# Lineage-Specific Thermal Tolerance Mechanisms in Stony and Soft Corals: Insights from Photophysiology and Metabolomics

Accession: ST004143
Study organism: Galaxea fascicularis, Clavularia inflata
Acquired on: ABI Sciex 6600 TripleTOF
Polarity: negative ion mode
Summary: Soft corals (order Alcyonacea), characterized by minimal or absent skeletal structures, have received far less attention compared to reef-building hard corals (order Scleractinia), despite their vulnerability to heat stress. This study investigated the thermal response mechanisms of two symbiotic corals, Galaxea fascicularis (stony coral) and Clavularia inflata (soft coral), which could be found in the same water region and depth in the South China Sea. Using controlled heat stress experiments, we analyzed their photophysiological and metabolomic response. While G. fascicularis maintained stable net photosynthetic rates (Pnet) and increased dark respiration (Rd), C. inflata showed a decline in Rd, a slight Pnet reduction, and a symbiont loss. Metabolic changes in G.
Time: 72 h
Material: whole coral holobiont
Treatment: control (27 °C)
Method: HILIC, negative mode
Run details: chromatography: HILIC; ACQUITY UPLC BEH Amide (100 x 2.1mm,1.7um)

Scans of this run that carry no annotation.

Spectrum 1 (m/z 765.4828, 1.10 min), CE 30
**+++ (40-100%)** 765.4843
**+ (0-10%)** 763.4706

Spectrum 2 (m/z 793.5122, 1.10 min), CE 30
**+++ (40-100%)** 793.5157
**+ (0-10%)** 765.4810

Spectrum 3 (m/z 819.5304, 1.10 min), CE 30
**+++ (40-100%)** 819.5315
**+ (0-10%)** 793.5182

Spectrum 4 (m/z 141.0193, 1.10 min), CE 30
**+++ (40-100%)** 59.0156, 78.9210, 79.9596
**++ (10-40%)** 41.0060, 45.0003, 59.0298, 68.9991, 69.0387, 78.9153, 94.9818
**+ (0-10%)** 55.0241

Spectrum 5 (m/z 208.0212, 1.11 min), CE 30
**+++ (40-100%)** 65.9990, 79.9603
**++ (10-40%)** 79.0201, 91.9383, 136.0385
**+ (0-10%)** 80.9717

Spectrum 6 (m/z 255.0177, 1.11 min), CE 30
**+++ (40-100%)** 79.9584, 255.0158
**++ (10-40%)** 45.0357, 79.9521, 80.9654

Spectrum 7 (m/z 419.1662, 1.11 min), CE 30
**+++ (40-100%)** 230.1021
**++ (10-40%)** 156.0663, 186.1118, 230.0692
**+ (0-10%)** 82.0645, 112.0407, 140.0743, 283.2611, 283.2744

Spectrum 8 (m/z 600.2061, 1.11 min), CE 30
**+++ (40-100%)** 156.0670, 303.2279
**++ (10-40%)** 129.0210, 411.1347
**+ (0-10%)** 377.2346, 448.2699, 566.3309

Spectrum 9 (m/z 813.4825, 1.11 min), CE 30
**+++ (40-100%)** 813.4895
**+ (0-10%)** 813.5573, 813.6654

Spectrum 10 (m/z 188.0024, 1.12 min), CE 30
**+++ (40-100%)** 172.9756, 188.0049
**++ (10-40%)** 79.9587, 109.0170
**+ (0-10%)** 80.9680, 124.0382, 144.9848

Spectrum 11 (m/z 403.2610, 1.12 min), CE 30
**+++ (40-100%)** 403.2612
**+ (0-10%)** 78.9586, 134.9863, 138.0554, 141.0194, 168.0333, 214.0759

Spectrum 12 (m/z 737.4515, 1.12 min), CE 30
**+++ (40-100%)** 737.4557
**+ (0-10%)** 156.0658, 281.1163, 536.3022, 548.3005, 619.4248

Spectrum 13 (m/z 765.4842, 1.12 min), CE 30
**+++ (40-100%)** 765.4838

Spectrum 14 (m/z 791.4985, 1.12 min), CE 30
**+++ (40-100%)** 791.5004
**++ (10-40%)** 765.4849

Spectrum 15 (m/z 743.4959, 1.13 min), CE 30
**+++ (40-100%)** 743.4994
**+ (0-10%)** 279.2304, 377.2531, 481.2575, 507.2658, 507.2814, 550.3129, 550.3317, 614.4634

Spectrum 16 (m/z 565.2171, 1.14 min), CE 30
**+++ (40-100%)** 126.0563
**++ (10-40%)** 251.1014
**+ (0-10%)** 286.1183, 376.1497, 377.2378, 421.2690, 422.2705

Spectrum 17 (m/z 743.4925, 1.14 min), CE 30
**+++ (40-100%)** 743.4976
**+ (0-10%)** 507.2686, 741.1198

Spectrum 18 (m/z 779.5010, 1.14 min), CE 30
**+++ (40-100%)** 743.4985
**++ (10-40%)** 377.2436, 743.5389
**+ (0-10%)** 61.9878

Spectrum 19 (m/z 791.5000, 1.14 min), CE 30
**+++ (40-100%)** 791.5000

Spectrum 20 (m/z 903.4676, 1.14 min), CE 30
**+++ (40-100%)** 547.2202, 785.4503, 791.5078
**++ (10-40%)** 299.0429, 507.2084, 536.3070, 577.2704, 763.4408, 763.4609, 763.4930, 785.4175, 785.5978, 791.4678
**+ (0-10%)** 547.1951

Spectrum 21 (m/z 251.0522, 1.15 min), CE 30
**+++ (40-100%)** 61.9890

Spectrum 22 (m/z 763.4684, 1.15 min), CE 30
**+++ (40-100%)** 763.4703

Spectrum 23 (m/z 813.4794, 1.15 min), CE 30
**+++ (40-100%)** 813.4850
**++ (10-40%)** 763.4770

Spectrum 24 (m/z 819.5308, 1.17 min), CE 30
**+++ (40-100%)** 819.5321

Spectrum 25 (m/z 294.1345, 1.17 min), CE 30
**+++ (40-100%)** 98.0588, 124.0054, 138.0586, 177.0666, 223.1125
**++ (10-40%)** 43.0181, 45.0369, 61.9883, 79.9616, 124.0364, 178.0864, 222.1616
**+ (0-10%)** 122.0324, 149.1017

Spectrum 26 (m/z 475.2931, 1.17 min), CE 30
**+++ (40-100%)** 393.2395, 448.2773
**++ (10-40%)** 339.1962, 448.2478
**+ (0-10%)** 78.9573, 97.0272, 112.0393, 117.0242, 144.0871, 152.9918, 190.1378, 208.0407, 282.2717, 339.1748

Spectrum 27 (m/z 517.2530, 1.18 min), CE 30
**+++ (40-100%)** 377.2439, 445.2821
**++ (10-40%)** 89.0229, 174.9826, 421.2755, 490.3173, 490.3349
**+ (0-10%)** 124.0442, 377.2735, 401.2445, 490.3908

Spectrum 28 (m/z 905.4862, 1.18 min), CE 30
**+++ (40-100%)** 549.2313, 577.2527, 765.5028, 787.4592, 787.5003, 905.4979
**++ (10-40%)** 299.0385, 509.2500, 537.2742, 755.5054, 787.4374
**+ (0-10%)** 116.9286, 765.4733, 820.4950

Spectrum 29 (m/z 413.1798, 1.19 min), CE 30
**+++ (40-100%)** 377.2445
**++ (10-40%)** 85.0292, 137.0609
**+ (0-10%)** 81.0356, 95.0502, 97.0312, 99.0425, 113.0588, 124.0044, 124.0401, 156.0647, 377.2862

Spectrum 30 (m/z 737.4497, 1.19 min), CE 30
**+++ (40-100%)** 737.4549
**+ (0-10%)** 377.2404, 548.3085, 566.3513

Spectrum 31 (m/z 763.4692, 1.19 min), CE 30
**+++ (40-100%)** 763.4716
**+ (0-10%)** 761.0441

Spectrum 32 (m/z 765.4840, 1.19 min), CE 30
**+++ (40-100%)** 765.4846
**+ (0-10%)** 763.4736

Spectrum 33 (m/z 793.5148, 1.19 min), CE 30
**+++ (40-100%)** 793.5184
**+ (0-10%)** 765.4938, 790.9936

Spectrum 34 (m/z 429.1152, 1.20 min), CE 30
**+++ (40-100%)** 196.0591
**++ (10-40%)** 124.0391, 240.0531, 258.0296, 267.1911, 293.1762, 311.1896
**+ (0-10%)** 89.0225, 148.0374, 178.0520, 215.0242

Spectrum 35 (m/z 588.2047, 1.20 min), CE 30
**+++ (40-100%)** 399.1419
**++ (10-40%)** 156.0665
**+ (0-10%)** 124.0465, 152.0427, 153.0292, 199.0622, 210.0391, 212.0609, 222.0756, 222.0838, 226.0751, 228.0450, 321.0719, 367.1233

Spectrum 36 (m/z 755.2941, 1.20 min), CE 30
**+++ (40-100%)** 593.2385
**++ (10-40%)** 377.2500
**+ (0-10%)** 547.2275, 566.3160

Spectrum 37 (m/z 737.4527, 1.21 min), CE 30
**+++ (40-100%)** 737.4496
**+ (0-10%)** 548.2859

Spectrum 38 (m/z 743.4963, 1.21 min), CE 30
**+++ (40-100%)** 743.4991
**+ (0-10%)** 253.2160, 481.2453, 507.2727, 614.4406, 737.4410

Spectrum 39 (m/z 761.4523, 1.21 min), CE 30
**+++ (40-100%)** 761.4520
**+ (0-10%)** 377.2572, 507.2666, 743.5051

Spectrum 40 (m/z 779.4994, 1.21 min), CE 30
**+++ (40-100%)** 779.5012
**+ (0-10%)** 761.4402

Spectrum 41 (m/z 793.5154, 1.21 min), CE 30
**+++ (40-100%)** 793.5175

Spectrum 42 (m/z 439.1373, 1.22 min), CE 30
**+++ (40-100%)** 250.0705
**+ (0-10%)** 41.9993, 48.9950, 117.0257, 126.0534, 141.0218, 146.0646, 152.0012, 190.0448, 226.0321

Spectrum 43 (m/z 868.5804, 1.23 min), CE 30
**+++ (40-100%)** 750.5356, 750.5653, 868.5804
**++ (10-40%)** 117.0195
**+ (0-10%)** 89.0261, 794.5860, 808.6136

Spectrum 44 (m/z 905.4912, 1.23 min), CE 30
**+++ (40-100%)** 787.4665
**++ (10-40%)** 509.2411, 549.2281, 549.2511, 577.2712, 765.4628, 765.4954, 905.4897
**+ (0-10%)** 299.0337, 299.0488, 537.2800, 750.5624, 873.5803

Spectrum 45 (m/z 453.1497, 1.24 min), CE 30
**+++ (40-100%)** 264.0865
**++ (10-40%)** 41.9989
**+ (0-10%)** 45.0354, 89.0246, 117.0211, 118.0652, 146.0636, 153.0288, 190.0501, 220.0949

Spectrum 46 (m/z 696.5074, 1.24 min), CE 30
**+++ (40-100%)** 669.4965, 696.5093
**+ (0-10%)** 476.3112, 694.3216

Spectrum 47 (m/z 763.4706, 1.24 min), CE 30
**+++ (40-100%)** 763.4699

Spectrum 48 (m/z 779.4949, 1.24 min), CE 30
**+++ (40-100%)** 763.4688, 779.5016

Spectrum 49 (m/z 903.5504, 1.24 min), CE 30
**+++ (40-100%)** 903.5558
**++ (10-40%)** 547.2212
**+ (0-10%)** 299.0387, 507.2188, 537.2753, 547.2731, 577.2346, 577.2718, 726.5226, 763.4344, 763.4648, 779.5162, 785.4382, 785.4539

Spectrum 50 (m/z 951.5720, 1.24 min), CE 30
**+++ (40-100%)** 951.5789
**++ (10-40%)** 919.5433
**+ (0-10%)** 765.4632, 863.4727, 903.5626

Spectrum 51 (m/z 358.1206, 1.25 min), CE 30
**+++ (40-100%)** 107.0597, 169.0546
**+ (0-10%)** 97.0309, 142.0487, 142.0874

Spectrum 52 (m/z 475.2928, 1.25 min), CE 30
**+++ (40-100%)** 448.2852
**++ (10-40%)** 393.2386
**+ (0-10%)** 152.9954

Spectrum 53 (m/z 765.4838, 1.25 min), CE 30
**+++ (40-100%)** 765.4836

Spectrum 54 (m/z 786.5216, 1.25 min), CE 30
**+++ (40-100%)** 765.4904
**++ (10-40%)** 786.5189
**+ (0-10%)** 750.5531

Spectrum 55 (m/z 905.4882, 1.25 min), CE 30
**+++ (40-100%)** 549.2384, 765.4824, 787.4666
**++ (10-40%)** 509.2428, 537.2678, 577.2634, 905.4904
**+ (0-10%)** 299.0400, 579.2776, 902.6733

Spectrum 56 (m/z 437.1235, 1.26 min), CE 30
**+++ (40-100%)** 248.0618
**++ (10-40%)** 176.0776
**+ (0-10%)** 42.0003, 174.0249, 204.0648

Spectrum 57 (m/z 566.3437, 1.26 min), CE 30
**+++ (40-100%)** 377.2470, 566.3430
**+ (0-10%)** 152.9928, 283.2572, 405.2807, 423.2882, 522.2742, 522.2977

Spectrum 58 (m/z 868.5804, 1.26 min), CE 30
**+++ (40-100%)** 117.0199, 750.5344, 750.5638, 868.5840
**++ (10-40%)** 89.0251

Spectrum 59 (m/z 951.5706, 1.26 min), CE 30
**+++ (40-100%)** 951.5781
**++ (10-40%)** 919.5492
**+ (0-10%)** 623.3041, 721.4267, 765.4912, 863.4907, 948.5441

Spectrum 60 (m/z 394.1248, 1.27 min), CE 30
**+++ (40-100%)** 61.9887, 142.0477, 144.0653, 151.0471, 163.0519, 178.0264, 184.0665, 223.0750, 224.0732
**++ (10-40%)** 124.0054, 149.0312, 150.0400, 151.0366, 194.0596
